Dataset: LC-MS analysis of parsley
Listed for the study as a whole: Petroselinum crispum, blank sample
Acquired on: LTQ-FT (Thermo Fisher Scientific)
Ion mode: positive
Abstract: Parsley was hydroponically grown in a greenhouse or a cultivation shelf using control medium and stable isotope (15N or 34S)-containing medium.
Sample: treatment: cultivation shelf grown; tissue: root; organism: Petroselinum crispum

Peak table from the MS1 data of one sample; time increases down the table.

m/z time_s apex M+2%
846.073 2872 4.2e4 -
610.566 2872 3.9e4 -
921.412 2872 3.7e4 -
651.090 2872 3.5e4 -
460.714 2872 3.4e4 -
425.277 2872 3.4e4 -
964.826 2873 9.4e4 -
962.245 2873 8.7e4 -
520.716 2873 3.7e4 -
483.723 2873 3.6e4 -
966.122 2873 3.3e4 -
652.178 2875 1.3e5 -
552.862 2875 1.1e5 -
691.074 2875 8.3e4 -
502.604 2875 5.1e4 -
460.720 2875 3.6e4 -
425.282 2875 3.6e4 -
615.794 2875 3.3e4 -
368.579 2875 3.2e4 -
562.953 2876 9.1e4 -
516.973 2876 7.7e4 -
130.234 2876 6.7e4 -
673.221 2876 6.1e4 -
519.114 2876 6.1e4 -
502.610 2876 6.0e4 -
481.134 2876 5.5e4 -
518.838 2876 4.8e4 -
171.076 2876 4.5e4 -
650.960 2876 4.0e4 -
481.779 2876 4.0e4 -
518.090 2876 3.8e4 -
651.100 2876 3.7e4 -
691.084 2878 9.1e4 -
1120.610 2878 6.9e4 -
959.676 2878 6.6e4 -
560.321 2878 6.6e4 -
677.024 2878 6.1e4 -
502.614 2878 6.0e4 -
675.751 2878 5.8e4 -
1127.638 2878 5.5e4 -
1122.359 2878 5.1e4 -
394.910 2878 3.9e4 -
674.484 2878 3.6e4 -
482.102 2878 3.3e4 -
483.073 2878 3.2e4 -
1353.999 2878 3.2e4 -
614.301 2880 1.1e5 -
552.871 2880 9.0e4 -
967.422 2880 8.3e4 -
750.205 2880 8.1e4 -
747.088 2880 6.2e4 -
789.810 2880 5.7e4 -
1125.873 2880 4.5e4 -
839.162 2880 4.4e4 -
845.078 2880 3.7e4 -
1105.710 2880 3.6e4 -
841.125 2880 3.2e4 -
751.773 2880 3.2e4 -
1343.879 2880 3.1e4 -
425.287 2880 3.1e4 -
552.884 2882 9.6e4 -
691.101 2882 9.4e4 -
843.097 2882 8.7e4 -
614.741 2882 7.2e4 -
502.623 2882 6.1e4 -
748.643 2882 6.0e4 -
183.086 2882 5.1e4 -
394.920 2882 4.9e4 -
847.070 2882 4.7e4 -
613.692 2882 4.2e4 -
495.150 2882 3.9e4 -
368.592 2882 3.5e4 -
564.721 2882 3.4e4 -
460.739 2882 3.4e4 -
559.450 2882 3.4e4 -
480.491 2882 3.2e4 -
425.298 2882 3.1e4 -
614.314 2884 1.1e5 -
789.827 2884 5.2e4 -
1105.736 2884 3.9e4 -
921.460 2884 3.9e4 -
394.925 2884 3.6e4 -
368.599 2884 2.8e4 -
394.914 2886 4.2e4 -
532.179 2886 4.1e4 -
425.291 2886 3.2e4 -
460.731 2886 2.9e4 -
368.587 2886 2.8e4 -
552.900 2888 4.6e4 -
614.333 2892 5.8e4 -
552.910 2892 3.9e4 -
614.345 2892 3.4e4 -
745.095 2892 3.0e4 -
1105.757 2892 2.9e4 -
767.256 2894 3.1e4 -
715.188 2894 3.0e4 -
183.086 2896 4.4e4 -
614.324 2900 7.0e4 -
552.893 2900 6.1e4 -
691.114 2900 5.4e4 -
502.630 2900 4.2e4 -
434.202 2900 3.3e4 -
789.841 2900 3.1e4 -
417.175 2902 4.6e4 -
394.930 2902 3.0e4 -
171.076 2904 3.6e4 -
301.071 2906 4.1e4 -
614.336 2908 5.8e4 -
907.304 2908 3.7e4 26
437.172 2910 5.2e4 -
370.638 2912 5.5e4 -
504.208 2912 4.4e4 -
789.828 2912 3.0e4 -
740.271 2913 4.8e4 -
797.230 2913 3.6e4 -
436.164 2913 3.1e4 -
552.861 2915 4.0e4 -
691.083 2915 2.9e4 -
464.249 2917 2.8e4 -
614.344 2922 4.4e4 -
665.172 2922 4.2e4 -
552.912 2922 3.3e4 -
691.135 2922 3.2e4 -
614.328 2924 7.0e4 -
552.900 2924 5.9e4 -
691.187 2924 4.2e4 -
789.847 2924 3.4e4 -
681.187 2926 1.0e5 -
301.071 2926 7.3e4 -
565.119 2926 6.7e4 -
502.640 2926 3.7e4 -
394.932 2926 2.8e4 -
551.140 2927 4.7e4 -
183.086 2927 4.1e4 -
446.166 2929 1.1e5 -
429.139 2929 4.1e4 -
171.076 2929 3.9e4 -
712.323 2929 3.3e4 -
437.172 2929 2.9e4 -
502.624 2931 4.0e4 -
394.920 2933 3.0e4 -
522.291 2936 4.2e4 -
937.277 2940 7.9e4 -
540.193 2940 3.0e4 -
697.249 2942 3.3e4 -
590.281 2946 9.5e4 -
573.254 2946 6.6e4 -
525.177 2948 5.4e4 -
502.634 2948 3.3e4 -
789.836 2948 2.9e4 -
370.638 2950 5.6e4 -
437.172 2950 4.0e4 -
614.313 2952 7.1e4 -
552.883 2952 6.3e4 -
740.270 2952 4.6e4 -
892.757 2952 3.4e4 -
691.095 2954 5.7e4 -
614.302 2954 5.4e4 -
552.873 2954 4.6e4 -
183.086 2954 4.5e4 -
502.620 2954 3.9e4 -
789.819 2954 3.2e4 -
1473.308 2959 7.7e4 33
584.255 2959 4.6e4 -
892.255 2959 3.8e4 -
271.060 2959 3.4e4 -
614.333 2961 4.7e4 -
552.902 2961 4.2e4 -
871.339 2961 3.9e4 -
761.229 2965 3.5e4 -
607.166 2965 3.3e4 -
502.623 2966 3.2e4 -
394.921 2966 2.9e4 -
183.086 2970 4.0e4 -
646.198 2974 6.5e4 -
614.296 2976 5.4e4 -
552.869 2976 5.1e4 -
691.080 2976 4.7e4 -
502.612 2976 2.9e4 -
873.337 2978 4.7e4 -
614.279 2980 4.2e4 -
541.243 2980 3.7e4 -
691.057 2980 3.6e4 -
565.155 2982 6.2e4 -
689.295 2982 4.5e4 -
777.309 2984 6.1e4 -
772.354 2984 5.8e4 13
552.861 2984 3.1e4 -
849.296 2986 7.4e4 15
691.114 2986 2.8e4 -
879.343 2988 4.4e4 -
579.207 2988 3.9e4 -
692.291 2989 9.2e4 -
553.155 2989 9.2e4 -
472.069 2989 7.0e4 -
183.086 2989 4.1e4 -
552.871 2991 4.4e4 -
849.332 2993 2.9e4 17
1127.289 2995 3.6e4 26
614.332 2997 4.3e4 -
183.086 2997 4.1e4 -
552.900 2997 3.6e4 -
869.306 2999 5.7e4 -
502.628 2999 3.5e4 -
1255.262 3001 5.8e4 29
271.060 3003 8.2e4 -
1205.334 3003 5.9e4 26
614.323 3003 4.8e4 -
436.164 3003 4.3e4 -
691.119 3003 3.8e4 -
704.255 3006 8.6e4 -
614.316 3006 5.6e4 -
552.886 3006 5.2e4 -
183.086 3006 4.0e4 -
789.826 3008 2.8e4 -
767.166 3009 6.5e4 -
502.621 3009 3.1e4 -
552.876 3011 4.5e4 -
552.862 3013 3.1e4 -
587.197 3018 3.0e4 -
572.254 3020 6.1e4 -
763.244 3021 6.4e4 -
691.074 3027 3.1e4 -
512.270 3033 6.0e4 -
525.196 3038 9.5e4 -
801.188 3040 8.8e4 14
614.296 3040 4.8e4 -
183.086 3042 4.5e4 -
436.164 3042 3.9e4 -
551.176 3044 1.2e5 -
659.255 3044 7.1e4 9
552.893 3044 4.9e4 -
676.281 3044 4.3e4 -
367.139 3046 8.1e4 -
311.127 3046 3.6e4 -
502.626 3046 3.2e4 -
499.181 3046 2.8e4 -
614.314 3048 6.6e4 -
552.882 3048 5.5e4 -
763.245 3048 5.4e4 -
313.092 3048 3.8e4 -
623.212 3050 9.2e4 -
1323.452 3050 6.2e4 29
677.283 3050 5.0e4 -
502.620 3050 3.8e4 -
341.138 3052 3.3e4 -
1107.901 3052 2.9e4 -
614.306 3054 6.2e4 -
694.312 3056 8.7e4 -
686.259 3056 2.8e4 -
883.329 3058 7.7e4 -
428.167 3058 5.0e4 -
777.188 3058 4.6e4 -
549.124 3060 1.1e5 4
910.350 3060 1.0e5 23
857.303 3060 7.5e4 20
875.274 3060 5.8e4 -
183.086 3060 4.6e4 -
394.900 3060 3.2e4 -
549.160 3062 3.7e4 -
845.303 3064 7.4e4 22
614.290 3064 6.7e4 -
552.862 3064 6.0e4 -
691.074 3064 5.7e4 -
502.603 3064 4.0e4 -
789.795 3064 3.4e4 -
520.117 3066 3.3e4 -
1382.095 3066 2.9e4 -
394.905 3066 2.9e4 -
1323.452 3068 7.6e4 27
311.128 3068 4.2e4 -
313.092 3068 4.1e4 -
690.266 3068 3.9e4 -
653.243 3068 3.7e4 -
341.162 3068 3.6e4 -
693.216 3068 2.9e4 -
681.317 3068 2.9e4 -
614.298 3070 5.0e4 -
552.870 3070 4.2e4 -
624.216 3070 3.6e4 -
460.181 3074 9.5e4 -
614.279 3076 5.8e4 -
552.854 3076 5.2e4 -
585.181 3076 3.9e4 -
459.150 3076 3.4e4 -
365.243 3076 2.9e4 -
691.087 3078 3.6e4 -
772.296 3078 2.9e4 -
857.214 3080 4.9e4 -
614.311 3080 4.5e4 -
586.279 3082 3.6e4 -
497.105 3082 3.6e4 -
847.228 3084 3.3e4 -
520.090 3086 5.0e4 -
436.164 3088 7.8e4 -
710.306 3088 7.8e4 -
552.878 3088 4.4e4 -
437.673 3088 4.4e4 -
613.296 3092 2.9e4 -
935.317 3096 1.0e5 16
596.263 3096 3.4e4 -
614.332 3098 3.6e4 -
691.119 3098 3.2e4 -
614.306 3102 4.8e4 -
691.095 3102 4.1e4 -
693.165 3104 9.3e4 -
516.207 3106 1.3e5 -
344.140 3106 5.1e4 -
687.272 3106 4.8e4 -
614.323 3106 4.5e4 -
552.892 3106 4.0e4 -
521.163 3106 3.3e4 -
694.311 3106 3.2e4 -
666.316 3108 3.1e4 -
614.331 3111 4.6e4 -
691.120 3111 3.8e4 -
742.284 3115 5.5e4 -
614.316 3115 4.1e4 -
552.885 3115 4.0e4 -
614.306 3117 4.0e4 -
552.878 3117 3.5e4 -
687.228 3117 2.9e4 -
598.270 3119 1.0e5 -
871.321 3119 6.8e4 -
425.092 3119 5.1e4 -
614.287 3124 3.9e4 -
691.074 3124 3.5e4 -
452.177 3127 5.4e4 -
183.086 3127 4.2e4 -
579.171 3127 3.1e4 -
873.337 3132 1.0e5 7
709.249 3132 9.8e4 9
445.169 3132 5.1e4 -
438.170 3132 3.1e4 -
614.321 3134 4.3e4 -
712.322 3134 4.0e4 -
552.891 3134 3.6e4 -
691.108 3134 3.5e4 -
529.257 3137 7.3e4 -
356.664 3137 7.1e4 -
710.306 3139 3.5e4 -
827.202 3141 3.8e4 -
691.084 3141 3.4e4 -
614.302 3143 4.5e4 -
552.874 3143 3.7e4 -
691.093 3143 3.6e4 -
476.176 3145 4.2e4 -
436.666 3148 3.6e4 -
614.285 3149 3.7e4 -
552.858 3149 3.1e4 -
691.068 3149 3.1e4 -
533.295 3151 2.9e4 -
614.274 3153 2.9e4 -
709.249 3155 1.3e5 7
717.202 3155 3.0e4 -
849.244 3162 6.8e4 -
679.238 3164 1.1e5 8
614.301 3166 4.8e4 -
685.257 3168 5.7e4 13
552.878 3168 3.6e4 -
691.093 3168 3.4e4 -
511.121 3172 4.9e4 13
691.072 3172 3.6e4 -
566.253 3174 7.7e4 -
495.147 3174 5.5e4 -
552.865 3174 4.3e4 -
183.086 3176 4.1e4 -
691.061 3178 3.9e4 -
183.086 3180 3.9e4 -
739.222 3180 3.0e4 -
1238.798 3184 1.1e5 -
929.850 3184 5.7e4 -
485.238 3186 4.4e4 -
929.600 3186 4.1e4 -
552.850 3186 3.9e4 -
680.241 3186 3.0e4 -
614.285 3188 4.1e4 -
1021.318 3190 1.1e5 15
614.280 3190 4.2e4 -
552.854 3190 4.0e4 -
602.208 3193 8.7e4 -
552.870 3193 4.1e4 -
348.667 3193 4.0e4 -
453.139 3195 1.2e5 -
839.275 3195 3.2e4 -
635.160 3197 8.0e4 7
653.222 3197 5.6e4 -
344.140 3197 4.6e4 -
919.265 3199 5.4e4 18
434.711 3201 4.3e4 -
551.307 3203 3.6e4 -
452.177 3205 8.0e4 -
479.154 3205 5.3e4 -
871.321 3205 4.2e4 -
745.233 3207 7.6e4 11
691.095 3217 3.2e4 -
805.218 3219 1.2e5 8
845.265 3219 6.0e4 13
614.310 3219 4.1e4 -
552.880 3219 3.7e4 -
